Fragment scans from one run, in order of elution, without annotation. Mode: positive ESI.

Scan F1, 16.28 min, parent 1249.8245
strong (>30%): 1053.6509
medium (5-30%): 660.8306 726.5032 752.3424 786.6597 787.6168 875.7451 907.3992 1005.6868 1034.2937 1052.7981 1054.2957 1058.4261 1157.7875 1173.5781 1232.1550
weak (<5%): 610.5468 654.7830 687.7190 899.3325 915.1783 937.1361 993.4319 1044.5856 1052.1761 1064.7025 1073.6892 1134.0034 1136.1521 1148.1096 1175.8501 1192.6608 1194.0304 1234.2859

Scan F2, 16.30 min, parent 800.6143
strong (>30%): 712.4885 713.4902
medium (5-30%): 113.9212 146.9821 184.0730 197.0053 224.1972 232.9731 265.7652 304.0422 328.1703 340.2957 406.1017 432.4909 459.2547 460.2539 461.2555 470.2655 515.6205 570.5472 604.0320 607.1769 617.4536 677.7333 715.9819 726.3459 733.9484

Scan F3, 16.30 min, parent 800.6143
strong (>30%): 712.5275 713.5457 741.4808
medium (5-30%): 231.0711 459.2628 460.2663 461.2280 511.2072 570.6132 617.4799 646.5673 740.5678 781.6486 782.7292
weak (<5%): 340.6683 433.2261 437.2410 442.3326 443.3900 462.3358 484.0881 508.3372 527.2446 535.5158 547.3660 569.4917 601.5861 615.6890 645.8236 706.8113 714.6747 726.6636 742.5442 743.6791 783.5457

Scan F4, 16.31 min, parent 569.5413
strong (>30%): 569.5418
medium (5-30%): 95.0854 109.1010 225.2207 252.7779 271.2893 324.0452 338.7217 399.9777
weak (<5%): 93.0040 95.9772 106.9260 107.0844 110.0944 154.9001 194.8922 209.1930 225.9625 257.2951 263.3228 266.1325 305.1176 323.1168 382.3942 439.9593

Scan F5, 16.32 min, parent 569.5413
strong (>30%): 225.2048 271.2825
medium (5-30%): 123.1243 135.0268 149.1025 327.3776
weak (<5%): 121.1507 137.1248 143.1221 151.0989 157.1630 165.1663 177.1239 185.0818 211.2248 270.2704 281.3503 551.1027

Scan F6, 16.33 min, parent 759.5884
strong (>30%): 573.7814 574.6139 700.5341 713.7169 741.8673
medium (5-30%): 184.1627 185.2391 208.0883 297.1696 395.2029 429.2028 433.7789 506.3684 513.5823 565.8876 593.2720 671.7341 673.6830 701.8844 705.7607
weak (<5%): 298.2727 429.9903 564.6807

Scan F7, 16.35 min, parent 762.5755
strong (>30%): 184.1335 621.6569 703.7380 704.6694
medium (5-30%): 185.1006 194.9844 464.4753 522.5149 524.3805 547.4875 550.4313 568.6923 570.7065 571.6848 572.8920 575.6188 577.6240 590.6020 634.4791 664.8640 702.7109 719.4830 729.3206 744.8741
weak (<5%): 227.1598 385.4626 406.1958 416.0603 452.3406 491.2743 497.1829 592.7003 603.5202 614.5610 668.4506 675.7040

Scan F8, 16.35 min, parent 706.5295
strong (>30%): 184.0736
medium (5-30%): 185.0772 186.0780
weak (<5%): 124.9998 184.1027 706.5305

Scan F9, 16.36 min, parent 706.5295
strong (>30%): 184.0012 184.9962
medium (5-30%): 186.0264

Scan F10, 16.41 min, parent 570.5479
strong (>30%): 225.1570 272.3288 273.3345
medium (5-30%): 121.1597 135.0587 137.0571 149.1292 226.2150 254.2783 329.3762 497.6842
weak (<5%): 122.1149 123.1574 124.1335 125.1415 128.1290 138.1111 139.1409 144.1212 150.1913 151.0777 154.2004 163.1864 164.1823 165.1345 178.2228 184.1010 209.1674 271.2846 330.3478 384.6530 514.5801 515.6279 554.5989

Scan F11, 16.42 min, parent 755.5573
strong (>30%): 184.0735 570.5475
medium (5-30%): 185.0777
weak (<5%): 91.0796 95.0859 137.0652 143.9285 146.0404 177.0367 177.8170 200.7607 205.1160 225.2204 246.8985 252.2249 272.2964 277.0533 299.2552 359.3256 402.0079 467.9946 525.8168 599.7834 602.9724 648.5609 654.5958 680.6917 681.7795

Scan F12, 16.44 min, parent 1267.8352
strong (>30%): 1164.4304 1191.4622 1192.1365 1210.4198 1211.8379
medium (5-30%): 417.3803 579.1506 621.3050 651.3340 692.5364 727.5804 731.5774 817.7623 871.5158 883.5573 889.8497 897.6039 899.6558 913.7490 929.2587 953.6844 986.3495 1023.6692 1051.7714 1071.6111 1097.7389 1106.8745 1116.4635 1121.8231 1135.9099 1153.5464 1173.7289 1211.1364 1248.9730 1249.8639 1258.4824

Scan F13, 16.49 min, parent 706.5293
strong (>30%): 184.0737
medium (5-30%): 185.0773 186.0781
weak (<5%): 125.0002 184.0450 184.0981

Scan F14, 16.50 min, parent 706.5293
strong (>30%): 184.0438 185.0520
medium (5-30%): 186.0611
weak (<5%): 565.7324

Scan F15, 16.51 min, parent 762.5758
strong (>30%): 184.0733
medium (5-30%): 183.2032 236.9161 539.9791 561.6688 621.4894
weak (<5%): 104.9580 194.8035 195.9080 200.2146 212.8875 234.1071 236.0656 305.3170 337.2713 343.2484 373.6963 430.8214 460.7686 541.3842 592.3616 610.8021 701.5930

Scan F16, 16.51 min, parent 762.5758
strong (>30%): 621.4740
medium (5-30%): 184.0154 577.5240 703.5548
weak (<5%): 267.0937 309.1950 467.2166 476.3852 550.3685 575.3996 617.9612 638.7468 664.9329 680.3542 692.0269 702.9159 704.6256 723.5921 724.5175 726.5932 732.1692 743.8392 744.7904

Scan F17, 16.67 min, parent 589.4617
strong (>30%): 265.2599 313.2357 339.2863 531.4517
medium (5-30%): 123.0526 135.1407 149.1974 153.1654 189.0715 233.2831 239.2125 245.2004 253.2961 263.1697 267.3036 283.2337 305.3636 311.2773 324.2213 327.3553 333.1850 341.2520 343.2567 367.1402 441.3052 445.3904 450.0218 497.4921 504.5328 515.5403 529.5200 543.7918 544.6315 551.5864 570.8932 571.5626

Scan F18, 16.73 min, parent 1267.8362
strong (>30%): 1059.1122 1097.3469 1267.8331
medium (5-30%): 431.4902 656.4639 699.1782 727.6351 752.6625 753.5267 895.9492 905.6516 911.4172 923.7224 989.7009 1041.7839 1098.0265 1210.9066 1212.2266 1231.8232 1248.9673 1249.7566
weak (<5%): 622.2763 635.1913 1013.2061 1139.8068 1202.0634 1208.6451

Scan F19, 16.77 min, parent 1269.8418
strong (>30%): 929.9309 931.4030 932.8050 985.4204 986.5566 1042.7788 1098.7374 1114.8829 1196.8762
medium (5-30%): 353.3401 471.3466 591.5573 650.4526 665.4149 677.4344 819.7583 838.2649 967.7769 991.6213 1041.4398 1155.9716 1194.0312
weak (<5%): 293.1833 703.7466 987.7645 1206.8037 1212.6937

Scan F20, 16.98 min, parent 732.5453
strong (>30%): 184.0657 185.0494
medium (5-30%): 186.0742
weak (<5%): 591.6038 672.5813 673.6133

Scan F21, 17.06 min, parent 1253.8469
strong (>30%): 312.6971 419.3233 484.9304 648.1664 752.9449 801.7623 938.7697 952.6908 997.4143 1007.7697 1171.3898 1191.3260 1194.5371 1221.7415 1235.9043
medium (5-30%): 782.6113 844.5015 851.6721 1047.7443 1193.3468

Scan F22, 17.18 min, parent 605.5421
strong (>30%): 265.2628 266.2610
medium (5-30%): 135.0798 136.1231 149.1054 151.1271 163.1391 165.1104 247.2637 248.2621 267.2379 321.3267 322.3447 323.3531 530.5795 531.5760
weak (<5%): 137.1580 138.0926 152.1858 153.0611 164.1944 166.1120 173.2252 177.1748 178.2029 179.1907 191.2289 192.2005 209.2501 210.2332 304.3792 324.3654 512.5946 529.5568 548.5963 549.5369

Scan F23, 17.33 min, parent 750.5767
strong (>30%): 184.0203 609.6251 691.5720 692.6093
medium (5-30%): 392.4265 448.4026 564.9815 567.4956 568.7139 577.7234 578.6345 715.0450 718.9869 731.7520 732.7073 737.0480
weak (<5%): 184.7754 299.2888 339.1713 359.3052 389.0866 467.4868 474.3361 496.4003 497.4250 524.5649 565.6727 566.8016 588.2819 613.9213 682.5518 693.3811 694.6549 722.6462 733.7124 742.2282

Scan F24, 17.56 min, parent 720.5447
strong (>30%): 184.0736
medium (5-30%): 185.0771 186.0780 720.5441
weak (<5%): 125.0001 184.0531

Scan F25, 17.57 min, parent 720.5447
strong (>30%): 184.0336
medium (5-30%): 185.0493 186.0546
weak (<5%): 596.5884 702.6269

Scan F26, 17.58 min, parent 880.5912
strong (>30%): 793.5084
medium (5-30%): 740.5611 820.5740 821.6737
weak (<5%): 286.9447 339.3741 471.5123 501.4340 528.2664 579.5653 595.1318 596.2899 618.4855 624.2914 697.6339 736.4597 752.6781 781.5811 792.6147 794.5248 795.5906 797.9774 798.6340 822.7266 844.5810 863.7693

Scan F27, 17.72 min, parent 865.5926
strong (>30%): 680.7065
medium (5-30%): 524.5426 679.6005 741.8176 780.6562 805.4878 807.7284 847.7971
weak (<5%): 263.1007 340.3280 341.0558 462.2167 481.2687 503.6876 505.2933 565.4122 566.9239 579.6985 596.5985 604.6963 650.7551 666.3494 695.9277 697.6988 698.5471 720.6768 762.6219 767.7397 771.8604 778.6121 783.5829 793.0710 797.3376 806.7352 819.3499 829.6827

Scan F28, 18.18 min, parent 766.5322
strong (>30%): 146.9821 184.0737 561.4889 583.4705
medium (5-30%): 133.0863 340.2932 625.5104 707.4641
weak (<5%): 91.0542 93.0701 95.0859 97.1013 105.0702 107.0856 109.1016 119.0858 121.0644 121.1015 123.1173 131.0859 135.1169 147.1174 177.1131 185.0773 201.1637 202.1677 247.2060 266.2561 291.2316 339.2898 341.2980 394.3039 439.2238 453.2404 623.4965 766.5424

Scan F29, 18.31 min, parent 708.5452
strong (>30%): 184.0737
medium (5-30%): 185.0772 186.0780
weak (<5%): 124.9999 184.0445

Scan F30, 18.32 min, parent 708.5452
strong (>30%): 184.0274 184.9952
medium (5-30%): 186.0212

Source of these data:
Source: Homo sapiens
Acquired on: LTQ Orbitrap Velos
Preparation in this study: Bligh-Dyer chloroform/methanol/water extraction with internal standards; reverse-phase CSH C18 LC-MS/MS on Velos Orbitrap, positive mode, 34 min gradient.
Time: 48 h
Treatment: viral protein E plasmid
Strain: HEK293T
Material: cells
Dataset: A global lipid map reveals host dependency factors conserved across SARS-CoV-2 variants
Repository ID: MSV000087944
